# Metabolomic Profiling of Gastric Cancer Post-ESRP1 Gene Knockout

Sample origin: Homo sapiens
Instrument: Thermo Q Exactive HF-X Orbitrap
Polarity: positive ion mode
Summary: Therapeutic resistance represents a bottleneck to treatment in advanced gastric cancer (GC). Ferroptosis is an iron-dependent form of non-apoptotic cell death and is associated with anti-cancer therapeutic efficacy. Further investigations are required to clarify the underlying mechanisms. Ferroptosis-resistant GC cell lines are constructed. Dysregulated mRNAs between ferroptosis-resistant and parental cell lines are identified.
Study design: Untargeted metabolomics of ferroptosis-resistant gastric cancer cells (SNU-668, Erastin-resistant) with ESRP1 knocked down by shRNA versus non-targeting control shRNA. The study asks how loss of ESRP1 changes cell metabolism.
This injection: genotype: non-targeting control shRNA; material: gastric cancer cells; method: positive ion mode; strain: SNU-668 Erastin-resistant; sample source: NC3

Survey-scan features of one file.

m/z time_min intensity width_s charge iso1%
88.0761 4.50 7.0e6 12 - -
646.4827 4.50 1.1e6 5 - -
186.1485 4.51 2.7e6 3 - -
280.2628 4.51 2.5e6 49 - -
593.0580 4.51 1.3e6 14 - -
754.2282 4.51 1.0e6 4 - -
94.0284 4.51 8.1e5 14 - -
445.2867 4.52 1.1e6 2 - -
95.0493 4.52 8.1e5 20 - -
170.0627 4.53 1.6e6 7 - -
677.6367 4.53 1.3e6 3 - -
88.1125 4.54 8.2e6 15 - -
679.2089 4.54 1.1e6 25 - -
646.7680 4.54 1.0e6 10 - -
238.1068 4.55 1.3e6 4 - -
97.9916 4.55 1.0e6 32 - -
566.4260 4.56 1.6e6 4 1 37
677.9232 4.56 1.3e6 3 - -
790.7415 4.57 7.9e5 2 - -
104.0610 4.58 2.5e6 6 - -
467.3000 4.58 9.1e5 2 - -
722.8685 4.58 8.7e5 3 - -
103.1120 4.58 8.8e6 24 - -
677.4936 4.58 1.8e6 5 - -
711.9074 4.58 1.3e6 2 - -
677.7796 4.60 1.7e6 3 - -
790.4080 4.60 1.3e6 7 - -
304.2110 4.60 8.9e5 4 - -
114.0735 4.62 8.5e6 5 - -
566.0479 4.62 1.2e6 9 - -
679.3527 4.62 8.7e5 10 - -
439.7153 4.62 1.7e6 3 2 39
542.2883 4.62 1.5e6 5 - -
113.0761 4.62 8.7e5 9 - -
792.0759 4.63 1.5e6 4 - -
592.9329 4.63 1.3e6 9 - -
754.2279 4.63 1.2e6 7 - -
689.0303 4.63 1.1e6 4 3 99
301.1394 4.63 1.0e6 7 - -
542.0379 4.63 9.2e5 14 2 85
350.2530 4.64 8.2e5 14 - -
309.1259 4.65 9.7e6 4 1 17
790.2417 4.65 1.5e6 14 3 96
507.7734 4.65 1.0e6 5 2 50
86.0968 4.65 2.8e6 26 - -
489.3130 4.65 2.0e6 2 - -
102.0916 4.66 1.1e7 3 - -
88.0761 4.66 5.9e6 2 - -
100.0246 4.69 1.3e7 3 - -
730.1274 4.69 9.0e5 3 2 108
88.0760 4.69 6.2e6 2 - -
353.1156 4.69 4.3e6 4 1 26
279.1584 4.69 4.2e6 265 - -
730.3785 4.69 9.6e5 3 - -
709.7893 4.69 9.0e5 6 - -
646.6252 4.69 8.5e5 18 - -
111.1170 4.70 2.3e6 63 - -
679.0640 4.70 8.5e5 10 - -
100.0246 4.71 1.2e7 2 - -
282.2784 4.71 1.1e7 51 1 21
356.2633 4.71 7.0e6 12 - -
339.2368 4.71 4.8e6 17 1 20
511.3261 4.71 1.5e6 2 - -
94.0653 4.71 1.2e6 4 - -
791.9077 4.72 8.5e5 7 - -
82.0142 4.72 1.3e7 36 - -
74.0327 4.72 3.8e6 18 - -
145.0344 4.73 2.1e6 177 - -
592.8069 4.73 1.0e6 5 - -
357.2665 4.74 1.1e6 13 - -
193.6541 4.74 8.4e5 36 - -
677.6368 4.75 1.2e6 12 - -
74.0969 4.75 1.1e6 22 - -
677.3500 4.75 9.0e5 3 - -
679.3512 4.75 8.7e5 4 - -
508.0238 4.76 8.0e5 6 - -
361.2186 4.76 5.4e6 12 1 21
559.3433 4.76 1.7e6 3 - -
533.3388 4.76 1.1e6 2 2 62
377.1924 4.77 1.2e6 13 - -
204.1050 4.78 4.6e6 5 1 13
82.5235 4.78 8.5e5 24 - -
74.0328 4.80 3.6e6 9 - -
185.1143 4.80 1.6e6 6 - -
103.1120 4.81 9.0e6 16 - -
83.0860 4.81 6.1e6 37 - -
181.1068 4.81 9.4e5 22 - -
82.5404 4.81 7.9e5 7 - -
163.1325 4.82 2.7e6 6 - -
84.0676 4.82 2.3e6 2 - -
84.0857 4.82 1.1e6 8 - -
231.1072 4.82 7.9e5 6 - -
555.3517 4.83 1.0e6 2 2 74
148.0507 4.83 1.5e6 107 - -
88.1124 4.84 9.1e6 5 - -
303.1725 4.84 6.0e6 3 1 17
83.5395 4.84 1.4e6 19 - -
82.0142 4.85 1.4e7 11 - -
140.0554 4.85 3.9e6 55 - -
592.9314 4.85 1.0e6 9 - -
102.0916 4.86 1.3e7 14 - -
84.0950 4.86 2.6e6 6 - -
100.0246 4.88 1.4e7 11 - -
130.0167 4.88 5.5e6 117 - -
150.0265 4.88 1.3e6 173 - -
105.0035 4.89 3.6e6 53 - -
125.1121 4.89 1.8e6 36 - -
476.7351 4.89 1.6e6 2 - -
476.2340 4.89 1.4e6 4 1 32
132.1018 4.90 7.4e6 4 - -
88.0761 4.90 6.8e6 16 - -
383.2627 4.90 1.3e6 7 - -
599.3775 4.90 8.9e5 2 - -
405.2447 4.91 1.8e6 11 - -
88.1125 4.92 9.1e6 5 - -
103.0545 4.92 9.1e5 13 - -
792.0739 4.92 8.5e5 3 - -
82.5511 4.92 8.3e5 10 - -
266.1953 4.93 1.6e6 4 - -
114.0735 4.94 8.7e6 33 - -
333.2007 4.94 1.8e6 3 - -
83.0859 4.95 6.0e6 23 - -
132.1018 4.95 5.9e6 14 - -
151.0005 4.95 8.3e5 34 - -
102.0221 4.96 2.5e6 141 - -
149.0232 4.97 1.1e7 309 - -
146.0296 4.97 2.3e6 185 - -
102.0341 4.97 2.2e6 22 - -
100.0246 4.97 1.5e7 13 - -
74.0328 4.97 4.7e6 10 - -
71.0296 4.97 3.2e6 59 - -
202.0646 4.97 8.1e5 8 - -
177.0907 4.98 1.5e6 135 - -
355.0618 4.98 1.2e6 3 - -
84.0785 4.99 2.2e6 12 - -
102.0916 5.00 1.2e7 3 - -
84.0841 5.00 1.8e6 6 - -
263.0274 5.00 9.9e5 26 - -
88.1124 5.01 1.0e7 3 - -
94.0288 5.01 1.0e6 4 - -
84.0785 5.03 2.4e6 14 - -
84.0957 5.04 2.2e6 7 - -
151.0700 5.04 9.1e5 11 - -
291.2423 5.05 9.1e5 3 - -
102.0916 5.06 1.5e7 7 - -
464.2984 5.06 1.1e6 2 - -
585.2522 5.06 1.1e6 3 2 90
88.1124 5.07 9.5e6 2 - -
84.0672 5.08 2.6e6 9 - -
84.0783 5.08 2.4e6 12 - -
172.0702 5.09 1.2e6 4 - -
82.5407 5.11 8.0e5 6 - -
151.0421 5.12 9.1e5 4 - -
329.0042 5.12 1.2e6 18 - -
143.1064 5.12 8.0e5 22 - -
280.1617 5.13 9.5e5 56 - -
94.0285 5.15 1.1e6 9 - -
523.0001 5.17 9.8e5 2 3 91
82.5518 5.18 9.7e5 3 - -
88.1125 5.19 1.1e7 4 - -
323.2166 5.19 2.5e6 3 1 23
242.0573 5.19 1.6e6 3 - -
122.0965 5.19 7.9e5 56 - -
538.0085 5.19 1.1e6 2 - -
190.1007 5.20 8.1e5 4 - -
170.0243 5.20 7.9e5 8 - -
84.0952 5.21 2.5e6 5 - -
186.0609 5.22 1.4e6 82 - -
82.5346 5.22 9.1e5 28 - -
151.0692 5.22 8.3e5 8 - -
94.0417 5.22 1.1e6 8 - -
238.0891 5.23 5.7e6 3 1 13
74.0328 5.23 5.4e6 5 - -
151.0008 5.23 9.5e5 12 - -
171.1489 5.24 7.9e6 6 1 16
88.0761 5.24 7.0e6 6 1 7
218.9832 5.26 1.7e6 68 - -
102.0916 5.26 1.3e7 10 - -
85.1016 5.27 2.5e6 103 - -
202.0645 5.27 9.0e5 9 - -
100.0246 5.28 1.4e7 19 - -
89.5453 5.28 9.4e5 39 - -
104.0607 5.29 2.9e6 4 - -
119.0554 5.29 2.4e6 85 - -
89.0713 5.29 1.1e6 58 - -
114.0735 5.29 7.7e6 30 - -
129.0226 5.29 1.4e6 30 - -
130.0738 5.29 1.2e6 32 - -
168.0503 5.30 2.8e6 71 - -
170.0627 5.30 2.2e6 4 - -
147.0500 5.32 8.9e6 194 - -
117.9905 5.32 3.0e6 128 - -
94.0501 5.32 1.0e6 6 - -
94.0419 5.32 9.7e5 3 - -
88.1124 5.33 1.3e7 5 - -
94.0651 5.33 1.1e6 5 - -
252.1076 5.33 1.0e6 3 - -
91.5427 5.35 6.3e6 72 - -
113.1075 5.35 1.0e6 36 - -
262.2370 5.36 1.3e7 3 1 14
88.0761 5.36 6.4e6 28 - -
84.0960 5.36 2.2e6 3 - -
435.2342 5.36 2.9e6 8 1 28
81.0533 5.36 2.4e6 145 - -
245.1355 5.36 1.1e6 36 - -
200.1641 5.36 1.1e6 2 - -
419.2603 5.37 1.3e7 12 - -
84.0667 5.37 2.6e6 7 - -
115.0115 5.37 1.9e6 41 - -
94.0284 5.37 1.3e6 13 - -
94.0488 5.38 1.3e6 10 - -
82.5404 5.38 8.9e5 6 - -
397.2785 5.39 7.0e6 13 1 25
171.0431 5.39 1.0e6 39 - -
130.0405 5.39 8.9e5 59 - -
142.0531 5.39 8.4e5 8 - -
420.2636 5.40 2.9e6 12 - -
174.1850 5.40 1.6e6 3 - -
138.0272 5.40 4.7e6 66 - -
104.0626 5.40 2.0e6 2 - -
210.1277 5.40 1.9e6 7 - -
243.9966 5.40 1.5e6 58 - -
233.9677 5.40 1.2e6 34 - -
94.0652 5.40 1.1e6 3 - -
166.0643 5.40 8.0e5 29 - -
83.5395 5.41 2.0e6 27 - -
82.5513 5.41 1.1e6 16 - -
186.0435 5.42 1.5e6 149 - -
251.0010 5.42 1.2e6 44 - -
306.2630 5.43 2.4e6 3 - -
151.0005 5.43 1.0e6 14 - -
184.0834 5.43 9.0e5 7 - -
151.0278 5.44 1.2e6 4 - -
209.0805 5.44 8.2e5 31 - -
88.1124 5.44 1.2e7 6 - -
317.1885 5.44 8.2e6 3 1 17
170.0572 5.44 9.7e5 3 - -
92.0430 5.44 9.0e5 24 - -
145.0093 5.44 8.6e5 38 - -
113.0762 5.46 1.1e6 29 - -
178.0477 5.47 3.4e6 59 - -
112.5660 5.47 8.7e5 29 - -
172.1329 5.47 8.2e5 11 - -
223.0921 5.47 8.1e5 9 - -
142.0348 5.47 7.9e5 12 - -
463.2864 5.47 9.2e5 11 - -
170.0745 5.48 9.8e5 37 - -
167.0126 5.51 2.1e6 127 - -
190.0741 5.51 1.5e6 11 - -
136.0214 5.51 1.3e6 58 - -
261.0299 5.51 3.3e6 67 - -
262.0310 5.51 1.1e6 48 - -
275.1187 5.52 2.4e6 15 1 20
170.0627 5.52 2.1e6 3 - -
119.9877 5.52 1.3e6 52 - -
82.5242 5.52 1.1e6 8 - -
100.0246 5.53 1.3e7 14 - -
163.0387 5.53 5.1e6 310 - -
117.0398 5.53 2.4e6 90 - -
224.9895 5.53 8.8e5 17 - -
170.0234 5.54 1.0e6 23 - -
88.1125 5.54 1.3e7 6 - -
83.0361 5.54 1.7e6 36 - -
72.0284 5.55 8.2e5 3 - -
94.0504 5.56 1.1e6 8 - -
299.9450 5.56 7.9e5 26 - -
84.0963 5.57 1.7e6 6 - -
82.5406 5.57 9.8e5 13 - -
134.0711 5.57 9.3e5 57 - -
101.0254 5.58 2.2e6 135 - -
161.0378 5.58 8.3e5 33 - -
102.0916 5.58 1.3e7 2 - -
124.0411 5.58 7.0e6 36 1 9
95.5458 5.58 2.8e6 31 - -
98.5123 5.58 1.3e6 9 - -
84.0782 5.59 2.3e6 11 - -
101.0451 5.59 1.3e6 43 - -
612.2660 5.60 9.8e6 3 2 67
623.2515 5.60 2.9e6 3 2 79
102.5530 5.60 2.2e6 19 - -
161.0140 5.60 1.5e6 35 - -
596.2526 5.60 1.4e6 3 3 168
416.1706 5.60 1.3e6 2 3 63
170.0573 5.60 1.0e6 8 - -
415.8362 5.60 1.0e6 3 - -
154.9900 5.60 9.5e5 89 - -
136.0009 5.60 9.0e5 87 - -
102.0916 5.61 1.4e7 3 - -
91.0451 5.61 3.3e6 18 - -
277.0157 5.61 1.3e6 35 - -
150.1123 5.61 1.2e6 36 - -
634.2364 5.61 1.1e6 2 - -
104.0493 5.61 1.0e6 8 - -
190.1008 5.61 9.4e5 16 - -
88.1125 5.61 1.3e7 4 - -
141.0507 5.61 4.9e6 66 - -
162.0343 5.61 3.1e6 74 1 17
159.0168 5.61 3.0e6 60 - -
84.0117 5.61 2.7e6 106 - -
173.0669 5.61 2.0e6 24 - -
212.0935 5.61 1.4e6 28 - -
170.0746 5.61 9.8e5 13 - -
129.0200 5.62 5.4e6 29 1 11
157.0582 5.62 4.2e6 33 - -
103.0506 5.62 4.1e6 26 - -
161.1018 5.62 3.1e6 39 - -
303.1771 5.62 1.6e6 36 - -
82.5234 5.62 1.1e6 15 - -
89.5071 5.62 9.0e5 25 - -
205.0917 5.62 8.4e5 32 - -
125.0379 5.63 7.8e6 58 - -
160.0372 5.63 6.8e6 53 - -
84.0673 5.63 2.8e6 7 - -
231.1252 5.63 1.2e6 14 - -
73.0653 5.63 8.9e5 8 - -
83.0392 5.64 8.3e6 101 - -
74.0327 5.65 5.6e6 26 - -
112.0064 5.65 4.9e6 124 - -
143.0719 5.65 4.2e6 58 - -
180.0449 5.65 1.7e6 42 - -
243.0001 5.65 1.4e6 41 - -
97.0012 5.65 1.3e6 26 - -
377.1923 5.65 9.9e5 6 - -
266.9865 5.65 9.4e5 30 - -
111.0393 5.65 8.6e5 4 - -
169.0456 5.65 5.8e6 69 1 14
160.0816 5.65 5.3e6 73 - -
303.0768 5.65 5.1e6 37 - -
111.0097 5.65 4.2e6 122 - -
111.0122 5.65 1.3e6 20 - -
255.9873 5.65 1.3e6 37 - -
160.5505 5.65 1.1e6 10 - -
100.0503 5.65 1.1e6 9 - -
82.5345 5.65 9.7e5 24 - -
125.0379 5.66 7.3e6 6 - -
188.0765 5.66 6.6e6 86 - -
130.0168 5.66 5.4e6 7 - -
130.1590 5.66 3.2e6 28 - -
191.0944 5.66 3.1e6 85 - -
187.0812 5.66 1.5e6 48 - -
305.0743 5.66 1.5e6 40 - -
207.1074 5.66 1.3e6 7 - -
294.0492 5.66 1.1e6 26 - -
398.2045 5.66 1.1e6 6 - -
249.1547 5.66 1.1e6 19 - -
228.0824 5.66 9.1e5 16 - -
209.0517 5.66 8.7e5 4 - -
94.5439 5.67 3.1e6 29 - -
103.1313 5.67 2.7e6 61 - -
243.0197 5.67 1.5e6 17 - -
92.5415 5.67 1.2e6 14 - -
203.1294 5.67 8.3e5 13 - -
274.0170 5.68 7.8e6 54 1 29
285.0469 5.68 3.6e6 57 - -
293.0479 5.68 2.9e6 44 - -
104.0626 5.68 2.3e6 5 - -
304.0780 5.68 1.8e6 10 - -
131.0373 5.68 1.2e6 23 - -
140.0248 5.68 1.0e6 14 - -
179.1126 5.68 1.0e6 29 - -
162.0792 5.68 8.5e5 14 - -
217.1156 5.68 7.8e5 10 - -
74.5310 5.68 7.0e6 63 - -
254.9862 5.68 5.1e6 48 - -
94.0620 5.68 1.5e6 11 - -
103.0949 5.68 1.1e6 81 - -
225.9862 5.68 9.9e5 17 - -
278.0118 5.68 9.3e5 25 - -
159.0557 5.68 8.7e5 37 - -
129.1274 5.68 8.0e5 21 - -
74.0329 5.69 4.9e6 5 - -
331.2163 5.69 2.9e6 4 - -
83.0150 5.69 2.5e6 75 - -
231.9703 5.69 2.0e6 64 - -
115.0948 5.69 1.9e6 9 - -
141.0562 5.69 1.2e6 10 - -
189.0775 5.69 1.0e6 10 - -
151.0418 5.69 9.8e5 4 - -
282.0051 5.69 9.3e5 22 - -
79.0421 5.69 9.0e5 56 - -
265.0150 5.70 7.8e6 53 - -
116.1435 5.70 4.2e6 39 - -
286.0430 5.70 3.8e6 28 - -
223.9885 5.70 2.8e6 47 - -
267.0123 5.70 2.6e6 19 - -
172.0697 5.70 2.6e6 19 - -
124.0437 5.70 2.4e6 36 - -
92.0529 5.70 2.1e6 29 - -
99.0294 5.70 1.3e6 47 - -
89.1158 5.70 1.1e6 33 - -
284.0458 5.71 1.3e7 51 - -
104.5596 5.71 5.5e6 33 - -
241.9990 5.71 4.9e6 59 - -
153.0392 5.71 2.1e6 55 - -
92.0431 5.71 8.9e5 7 - -
129.0395 5.72 5.7e6 100 - -
104.0610 5.72 4.0e6 7 - -
256.9834 5.72 3.2e6 45 1 20
266.0159 5.72 2.5e6 28 - -
139.5271 5.72 1.8e6 9 - -
